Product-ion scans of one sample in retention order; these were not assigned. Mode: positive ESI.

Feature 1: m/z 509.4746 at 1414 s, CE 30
93.037 389
104.046 270
106.095 303
302.787 999
509.472 490

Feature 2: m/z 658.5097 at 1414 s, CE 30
56.070 220
62.003 300
66.958 239
70.067 242
89.060 865
91.010 224
133.086 999
157.081 244
302.789 350
358.309 438
359.314 690
388.474 225
394.678 241

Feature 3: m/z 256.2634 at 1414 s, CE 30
60.001 68
60.904 88
60.975 83
70.082 76
72.065 73
100.893 72
130.152 69
140.003 72
144.138 180
163.075 505
185.028 73
256.263 999

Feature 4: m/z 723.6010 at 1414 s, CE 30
103.096 37
104.897 35
127.900 38
200.109 35
302.798 104
344.733 41
407.795 39
439.202 49
495.264 184
551.326 85
585.871 46
647.833 51
701.490 59
723.600 999

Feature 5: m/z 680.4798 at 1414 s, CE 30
83.995 160
159.872 151
170.963 154
200.007 141
202.786 142
302.790 999
317.260 166
379.375 150
398.379 188
495.266 424
523.811 170
602.809 157
639.629 176
663.046 177

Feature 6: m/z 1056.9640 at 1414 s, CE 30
74.097 999
272.019 191
302.784 306
302.803 310
322.296 171
384.325 558
401.351 300
479.513 183
484.414 177
527.795 174
656.665 171
663.954 176
762.294 195
978.427 172

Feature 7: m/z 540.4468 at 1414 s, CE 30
62.003 177
62.014 221
89.060 422
133.086 433
158.831 178
212.979 999
212.992 264
235.985 201
453.056 216
459.933 204
479.406 202
523.528 208
537.983 184
540.448 321

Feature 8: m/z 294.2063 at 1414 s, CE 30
57.071 203
59.975 190
73.992 165
95.956 201
101.060 187
157.049 999
171.138 356
193.002 173
203.106 358
212.966 276
212.989 155
214.756 152
221.117 808

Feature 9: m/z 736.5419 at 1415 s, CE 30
56.046 88
62.086 135
65.073 114
74.097 999
115.951 106
142.099 100
272.046 104
302.794 345
311.057 115
532.933 112
614.018 109

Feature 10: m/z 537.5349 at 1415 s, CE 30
58.982 112
93.037 200
96.860 107
97.983 116
169.026 111
213.003 115
215.147 195
215.159 189
216.967 116
272.031 113
281.295 288
282.278 999
299.305 149
302.790 136

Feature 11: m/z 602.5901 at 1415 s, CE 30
52.005 707
199.175 746
228.158 844
233.822 847
235.198 721
302.782 999
302.800 850
576.330 914

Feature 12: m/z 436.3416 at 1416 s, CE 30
66.900 138
66.907 145
76.097 153
85.867 119
97.017 120
149.016 134
149.023 155
171.132 125
208.121 140
210.925 633
210.937 999
247.719 135
265.246 145
302.783 291

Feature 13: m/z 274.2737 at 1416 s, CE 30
62.070 44
62.931 44
74.061 35
103.992 39
135.053 38
156.863 34
184.109 38
211.013 358
211.025 46
233.078 65
239.839 39
256.177 59
271.848 40
274.273 999

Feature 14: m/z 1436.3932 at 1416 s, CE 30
302.781 786
302.803 810
369.351 999
503.383 429
524.650 394
574.337 457
599.835 424
681.761 478
714.640 491
723.960 495
729.831 404
777.070 487
790.786 398
1054.145 408

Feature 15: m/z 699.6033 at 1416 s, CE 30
52.077 92
62.065 153
105.070 315
122.096 142
131.085 97
211.117 147
211.128 999
302.791 276
355.300 157
358.310 161
384.326 643
400.321 305
417.348 233
627.881 100

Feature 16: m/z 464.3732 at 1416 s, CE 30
61.989 315
74.097 315
149.024 261
152.832 256
214.986 999
235.845 253
302.785 350

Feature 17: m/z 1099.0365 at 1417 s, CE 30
81.070 622
81.077 450
83.086 569
97.101 447
109.101 478
190.792 391
245.187 424
302.786 999
302.817 681
312.674 394
639.035 463
963.003 426

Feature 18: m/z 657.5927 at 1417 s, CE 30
68.949 109
69.100 99
78.916 104
209.792 123
265.732 97
301.262 105
302.794 494
334.741 116
347.419 102
355.298 136
358.310 999
384.326 531
406.402 105
413.292 128

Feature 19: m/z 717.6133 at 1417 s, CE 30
62.080 160
160.936 121
210.836 393
210.849 999
294.190 117
302.787 250
353.719 105
384.326 244
410.436 124
438.909 123

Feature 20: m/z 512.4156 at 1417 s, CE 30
52.051 284
62.090 325
82.032 314
89.060 546
107.988 288
133.086 999
235.193 277
302.791 894
328.863 310
402.905 310

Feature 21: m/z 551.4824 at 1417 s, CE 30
72.024 611
75.046 562
85.102 628
302.787 999
319.903 640
329.675 592
334.784 778
344.027 645

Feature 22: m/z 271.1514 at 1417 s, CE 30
62.010 70
127.135 56
177.126 62
202.901 55
211.094 62
213.249 229
213.262 103
229.104 134
248.130 62
271.151 999

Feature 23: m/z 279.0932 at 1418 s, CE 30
61.999 54
149.023 331
169.908 33
177.062 35
213.955 160
219.057 34
239.873 36
279.093 999

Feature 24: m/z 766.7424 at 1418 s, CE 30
78.078 429
109.102 507
136.958 460
218.874 503
298.725 480
302.794 999
333.398 457
498.920 467

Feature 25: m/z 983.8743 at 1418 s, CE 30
105.070 52
117.070 42
131.085 48
302.788 45
355.299 111
367.299 43
384.325 999
401.352 301
665.596 21

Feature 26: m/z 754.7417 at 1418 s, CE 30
74.097 572
96.885 227
150.117 243
177.905 229
244.898 227
280.706 243
302.788 999
358.746 244
381.384 468
384.386 236
462.135 238
616.953 221
645.625 234
701.759 399

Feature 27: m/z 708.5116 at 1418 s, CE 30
54.949 268
95.024 320
108.107 294
139.842 255
164.794 322
180.057 298
192.815 282
302.793 607
495.263 999
539.419 318
551.324 863

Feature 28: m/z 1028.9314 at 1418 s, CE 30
142.867 53
159.954 53
289.897 50
302.781 91
302.801 149
355.298 78
355.396 53
384.325 999
385.329 68
401.352 328
417.227 61
674.049 72
704.055 81
921.129 63

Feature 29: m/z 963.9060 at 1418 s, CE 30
100.112 297
213.193 377
213.213 76
302.781 122
326.973 79
364.357 332
381.383 999
400.316 83
623.235 85
645.627 647
849.939 99

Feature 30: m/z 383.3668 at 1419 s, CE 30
54.907 400
74.049 447
95.086 594
98.994 468
109.102 456
120.115 491
125.042 417
175.148 513
191.241 502
302.782 999
302.802 977
383.364 646

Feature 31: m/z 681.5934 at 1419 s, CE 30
100.112 273
105.070 28
122.096 23
302.782 25
364.357 261
381.383 999
384.326 38
400.320 24
645.628 260

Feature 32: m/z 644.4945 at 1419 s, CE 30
85.898 320
89.060 630
133.086 999
280.237 345
302.790 737
549.425 359
599.379 373

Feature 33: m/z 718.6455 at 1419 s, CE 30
59.969 136
63.025 145
65.929 143
73.889 156
214.124 622
257.064 136
261.857 171
302.794 166
355.299 159
384.325 999
401.352 260
552.347 166
655.294 161
683.305 148

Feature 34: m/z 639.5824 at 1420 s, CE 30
60.027 847
69.948 959
104.080 814
105.070 962
116.058 877
236.180 788
255.807 847
302.784 999
325.795 886
449.940 940
557.017 916
578.796 918

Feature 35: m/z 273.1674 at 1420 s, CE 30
60.956 69
62.070 112
103.102 74
173.219 77
201.831 74
211.017 749
255.173 523
273.167 999

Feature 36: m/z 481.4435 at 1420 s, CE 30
73.986 305
93.037 458
117.036 269
175.859 299
199.857 321
201.975 293
211.010 999
302.790 575
323.706 286
355.973 293

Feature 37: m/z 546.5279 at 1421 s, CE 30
62.093 355
65.002 349
85.072 331
127.875 326
129.908 366
133.065 716
197.095 322
302.788 999
454.960 308

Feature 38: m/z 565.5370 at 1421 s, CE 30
93.037 246
257.827 195
282.278 999
302.789 791
310.310 859

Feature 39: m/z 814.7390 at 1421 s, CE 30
114.128 999
130.159 356
184.073 269
302.777 138
302.798 244
479.322 201
570.227 208

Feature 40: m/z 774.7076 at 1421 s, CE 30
74.097 999
92.906 34
202.258 35
302.791 55
325.386 43
351.236 33
382.024 37
384.326 201
401.352 45
467.514 35
475.445 37
651.331 44
668.197 37
749.349 35

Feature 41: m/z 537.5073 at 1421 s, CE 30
142.917 94
189.204 100
211.933 429
211.945 253
281.294 149
282.279 999
302.792 202

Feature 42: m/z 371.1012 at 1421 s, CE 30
73.047 453
82.936 300
91.058 999
129.055 664
197.193 339
211.923 486
211.940 480
285.009 996
296.836 300
302.796 421
355.066 310

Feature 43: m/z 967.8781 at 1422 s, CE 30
87.984 87
151.847 116
162.152 93
173.004 100
255.106 98
302.784 135
302.802 212
338.201 108
384.325 999
386.341 215
401.352 200
566.460 126
738.270 139
780.789 104

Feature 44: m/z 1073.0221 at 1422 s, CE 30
95.086 767
173.056 670
195.789 662
220.848 650
229.791 813
249.841 735
298.686 730
298.705 730
302.771 744
302.799 999
310.812 754
480.063 962
671.934 733
919.034 751

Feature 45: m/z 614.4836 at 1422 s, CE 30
52.906 175
85.019 150
89.060 999
133.086 818
302.796 548
313.113 180
397.825 189
478.532 197

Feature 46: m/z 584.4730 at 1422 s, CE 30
53.962 337
56.082 354
61.994 318
62.023 346
79.930 330
89.060 805
133.086 999
159.850 319
173.041 422
197.776 408
204.965 341

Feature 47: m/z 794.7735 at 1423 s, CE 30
114.128 999
116.932 643
125.845 639
373.133 715

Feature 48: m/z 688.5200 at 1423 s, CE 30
74.976 255
89.060 952
104.056 281
133.086 342
140.151 282
201.070 267
209.774 272
215.156 999
256.109 311
357.401 263
462.707 292
547.849 316
651.447 365

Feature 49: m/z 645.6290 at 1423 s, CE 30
70.024 32
100.112 367
105.135 32
117.139 34
159.838 37
162.976 30
224.971 32
276.149 34
301.313 32
302.785 110
323.230 32
364.356 217
381.356 44
381.383 999

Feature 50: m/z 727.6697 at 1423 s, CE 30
105.070 352
117.070 87
131.085 91
145.101 99
194.007 70
302.789 334
343.938 70
355.298 82
384.325 572
386.341 999
418.219 79
459.798 88
506.760 73
702.564 112

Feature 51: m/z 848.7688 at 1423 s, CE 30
69.015 445
75.999 397
81.070 671
302.792 999
531.962 566

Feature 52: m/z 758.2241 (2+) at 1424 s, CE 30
132.004 257
170.747 246
184.073 999
214.587 251
214.596 537
214.607 268
239.095 306
299.061 719
302.798 415
321.996 242
359.026 418
415.033 530
453.991 275
1088.514 283

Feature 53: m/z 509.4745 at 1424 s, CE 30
60.082 211
62.902 211
95.979 236
209.191 212
214.258 999
302.788 422
324.787 217
392.421 276
509.473 544

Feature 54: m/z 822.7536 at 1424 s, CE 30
58.034 510
59.978 477
64.063 495
90.908 420
107.025 481
108.090 450
108.095 415
117.960 556
210.095 490
302.796 999
534.412 513
566.214 552
765.927 498

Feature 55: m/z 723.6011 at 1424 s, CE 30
73.012 33
248.986 33
268.164 38
297.203 37
302.785 96
302.805 69
304.787 38
439.201 47
495.265 220
545.580 37
551.328 75
701.080 47
723.599 999

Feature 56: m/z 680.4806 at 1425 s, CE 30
136.130 180
154.055 179
154.145 194
167.029 209
226.780 190
260.098 228
283.825 219
302.784 999
353.930 206
495.266 646
520.795 187
533.153 203
537.087 192
669.312 208

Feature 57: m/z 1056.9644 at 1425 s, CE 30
74.097 999
175.840 190
302.792 257
384.324 502
444.247 215
669.771 198

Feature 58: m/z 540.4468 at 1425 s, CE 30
56.920 425
61.045 362
80.885 372
89.060 999
93.980 346
97.994 399
133.086 888
302.787 618

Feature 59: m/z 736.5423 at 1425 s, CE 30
62.009 139
62.042 146
63.053 113
74.097 999
104.890 93
129.059 100
213.245 238
213.257 482
246.746 100
273.108 106
302.787 124
391.087 124
650.885 105

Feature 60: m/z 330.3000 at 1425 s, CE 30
62.086 861
91.055 943
102.011 627
182.133 632
239.158 643
244.936 700
253.819 674
296.868 603
302.786 977
302.803 999

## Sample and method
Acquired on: Thermo Q Exactive HF-X Orbitrap
Run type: pooled QC
Method: data-dependent MS2, positive mode
Sample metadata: chromatography: Reversed phase; Thermo Accucore C30 (150 x 2.1mm,2.6um); material: Hep3B Cells
Dataset: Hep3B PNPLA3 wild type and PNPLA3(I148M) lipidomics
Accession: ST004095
